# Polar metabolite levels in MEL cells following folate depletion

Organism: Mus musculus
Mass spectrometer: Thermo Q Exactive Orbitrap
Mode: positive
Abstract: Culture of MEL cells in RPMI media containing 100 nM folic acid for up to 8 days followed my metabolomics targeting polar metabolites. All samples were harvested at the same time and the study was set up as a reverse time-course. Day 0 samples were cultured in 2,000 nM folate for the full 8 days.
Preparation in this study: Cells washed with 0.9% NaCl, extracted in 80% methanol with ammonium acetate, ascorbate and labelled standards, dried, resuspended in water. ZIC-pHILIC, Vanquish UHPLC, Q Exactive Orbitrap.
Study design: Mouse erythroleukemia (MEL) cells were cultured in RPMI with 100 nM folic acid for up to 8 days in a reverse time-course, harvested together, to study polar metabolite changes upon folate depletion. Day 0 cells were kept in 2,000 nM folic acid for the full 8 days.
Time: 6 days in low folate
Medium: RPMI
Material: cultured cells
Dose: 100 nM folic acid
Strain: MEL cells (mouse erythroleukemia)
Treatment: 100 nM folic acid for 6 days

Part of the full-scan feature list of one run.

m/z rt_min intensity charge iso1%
287.063 11.09 7.5e6 1 8
186.016 11.11 1.2e6 - -
348.070 11.13 1.2e6 1 11
212.095 11.15 8.9e6 1 8
136.062 11.15 1.3e6 1 6
405.009 11.21 5.1e6 1 9
422.035 11.21 2.6e6 1 10
584.088 11.23 4.0e6 1 17
744.082 11.26 1.7e6 1 26
291.129 11.28 2.0e6 1 10
191.066 11.30 1.2e6 1 6
123.055 11.34 2.3e6 1 6
225.016 11.42 2.0e6 1 6
278.063 11.42 1.9e6 1 5
261.037 11.42 1.9e6 1 7
243.026 11.42 1.3e6 1 8
127.039 11.42 9.3e5 1 6
283.019 11.42 8.4e5 1 6
375.114 11.46 5.2e6 1 14
427.095 11.46 3.9e6 1 13
431.102 11.46 1.5e6 1 12
187.000 11.50 9.7e5 1 4
242.642 11.54 4.4e6 2 24
203.150 11.61 3.5e6 1 9
467.997 11.79 2.3e6 1 9
489.966 11.79 1.7e6 1 25
307.083 11.89 6.3e6 2 24
407.086 11.89 9.7e5 1 15
613.158 11.92 3.7e7 1 26
616.161 11.92 3.2e6 1 20
635.141 11.92 2.1e6 1 20
146.165 11.92 8.9e5 1 7
277.103 11.96 1.0e6 1 10
249.071 12.08 8.5e5 1 9
524.955 12.12 7.2e5 1 14
506.944 12.14 5.2e6 1 22
502.002 12.16 8.8e6 1 10
484.975 12.16 7.1e6 1 10
547.971 12.16 2.6e6 1 24
523.971 12.16 1.7e6 1 19
444.031 12.16 8.2e5 - -
383.399 12.18 7.6e5 1 28
341.003 12.20 1.8e6 1 8
322.992 12.23 1.4e6 1 7
297.056 12.27 1.1e6 1 17
238.092 12.27 1.1e6 1 8
256.030 12.29 1.5e6 1 13
215.016 12.31 7.9e5 1 7
483.991 12.43 5.1e6 1 9
189.160 12.43 3.2e6 1 9
505.960 12.43 2.4e6 1 21
116.071 12.66 7.7e5 1 7
161.128 12.70 2.7e6 - -
357.249 12.78 1.0e6 1 18
146.165 12.86 1.3e6 1 7
161.128 12.90 7.3e6 1 7
144.102 12.90 1.3e6 1 7
306.075 12.98 2.3e6 1 9
523.998 13.12 3.4e6 1 12
545.966 13.12 1.3e6 1 24
563.977 13.14 8.2e5 1 23
455.080 13.25 1.1e6 1 13
152.047 13.27 8.8e5 - -
74.096 13.29 3.3e6 - -
146.165 13.42 1.8e6 - -
714.642 13.44 1.3e6 - -
714.726 13.44 1.2e6 - -
714.559 13.44 9.4e5 3 77
74.096 13.47 3.3e6 - -
74.097 13.57 2.9e6 - -
147.113 13.74 4.5e6 1 6
155.127 13.74 4.0e6 - -
246.181 13.74 3.9e6 1 12
144.982 13.74 1.3e6 1 5
137.103 13.74 1.0e6 - -
130.086 13.74 9.5e5 1 5
74.096 13.89 3.3e6 - -
74.096 14.09 3.7e6 - -
146.165 14.29 3.3e6 - -
127.098 14.29 1.5e6 - -
175.111 14.29 8.9e5 - -
175.111 14.29 8.1e5 - -
74.096 14.31 4.4e6 - -
130.097 14.31 2.3e6 - -
197.101 14.34 1.1e6 - -
349.230 14.36 9.6e5 1 13
175.127 14.36 7.8e5 - -
175.119 14.41 1.1e8 1 6
185.127 14.43 1.1e7 - -
74.096 14.43 4.5e6 - -
127.098 14.43 1.9e6 1 4
176.116 14.43 1.7e6 1 6
74.096 14.78 4.1e6 - -
74.096 14.88 4.1e6 - -
74.096 15.08 3.8e6 - -
74.096 15.33 3.7e6 - -
74.096 15.41 3.9e6 - -
74.096 15.48 3.8e6 - -
74.096 15.56 4.0e6 - -
74.096 15.78 3.8e6 - -
74.096 15.99 3.8e6 - -
74.096 16.14 3.8e6 - -
74.096 16.21 3.9e6 - -
74.097 16.34 3.3e6 - -
74.096 16.39 3.7e6 - -
74.096 16.51 3.7e6 - -
74.096 16.69 3.7e6 - -
74.096 16.79 3.8e6 - -
74.096 16.94 3.6e6 - -
158.165 17.09 7.9e5 - -
74.096 17.12 4.0e6 - -
74.096 17.32 3.6e6 - -
74.096 17.45 3.7e6 - -
74.096 17.50 3.7e6 - -
74.097 17.60 3.3e6 - -
74.096 17.65 3.8e6 - -
74.096 17.85 4.0e6 - -
74.096 17.97 3.6e6 - -
74.096 18.20 3.7e6 - -
74.096 18.35 3.7e6 - -
74.096 18.40 3.4e6 - -
128.953 18.53 7.2e5 - -
74.096 18.63 3.5e6 - -
146.165 18.70 3.4e6 - -
74.096 18.73 3.6e6 - -
128.953 18.75 8.4e6 - -
168.946 18.75 1.4e6 - -
74.096 18.88 3.3e6 - -
128.948 18.97 1.2e6 - -
168.946 18.99 3.4e7 - -
381.877 19.09 7.2e5 - -
601.847 19.11 1.1e6 1 15
559.855 19.11 8.3e5 - -
497.855 19.11 7.9e5 - -
130.958 19.14 1.4e6 - -
612.837 19.14 1.0e6 - -
694.846 19.14 1.0e6 - -
590.856 19.14 8.6e5 - -
234.917 19.16 7.8e7 1 2
274.910 19.16 5.4e7 1 3
318.899 19.16 1.9e7 1 4
380.874 19.16 1.9e7 - -
446.846 19.16 1.6e7 1 5
296.918 19.16 1.1e7 1 4
402.882 19.16 1.1e7 1 5
552.810 19.16 7.4e6 1 6
486.838 19.16 7.3e6 1 5
486.864 19.16 5.6e6 - -
464.882 19.16 4.9e6 - -
508.846 19.16 4.5e6 - -
654.829 19.16 4.1e6 1 10
592.828 19.16 4.0e6 1 8
530.828 19.16 4.0e6 - -
614.810 19.16 3.5e6 1 7
676.810 19.16 3.2e6 1 14
716.829 19.16 3.0e6 1 14
658.774 19.16 2.7e6 1 10
592.802 19.16 2.4e6 1 7
738.811 19.16 2.2e6 - -
212.936 19.16 1.8e6 - -
720.774 19.16 1.8e6 - -
358.892 19.16 1.8e6 - -
782.774 19.16 1.7e6 1 14
906.775 19.16 1.5e6 1 18
769.811 19.16 1.4e6 - -
643.837 19.16 1.4e6 - -
696.819 19.16 1.3e6 1 10
760.792 19.16 1.2e6 - -
804.758 19.16 1.2e6 1 14
674.837 19.16 1.1e6 - -
610.864 19.16 1.1e6 - -
811.802 19.16 1.0e6 - -
665.819 19.16 9.4e5 - -
623.828 19.16 9.1e5 - -
634.819 19.16 8.9e5 - -
707.810 19.16 7.9e5 - -
928.757 19.16 7.9e5 - -
718.802 19.16 7.8e5 - -
541.819 19.16 7.6e5 - -
528.855 19.16 7.5e5 - -
340.881 19.16 3.0e7 1 4
548.865 19.16 3.7e6 - -
128.953 19.18 2.1e8 1 1
168.946 19.18 4.2e7 1 1
424.864 19.18 1.0e7 - -
526.883 19.18 5.4e6 - -
570.846 19.18 5.0e6 1 9
380.900 19.18 5.0e6 1 6
252.928 19.18 4.8e6 - -
208.938 19.18 4.4e6 - -
632.846 19.18 3.7e6 1 9
636.792 19.18 3.4e6 1 9
74.096 19.18 3.2e6 - -
698.792 19.18 2.7e6 1 14
358.918 19.18 2.3e6 1 6
800.811 19.18 1.7e6 - -
727.820 19.18 1.5e6 1 11
685.828 19.18 1.3e6 - -
314.902 19.18 1.3e6 - -
764.737 19.18 1.1e6 - -
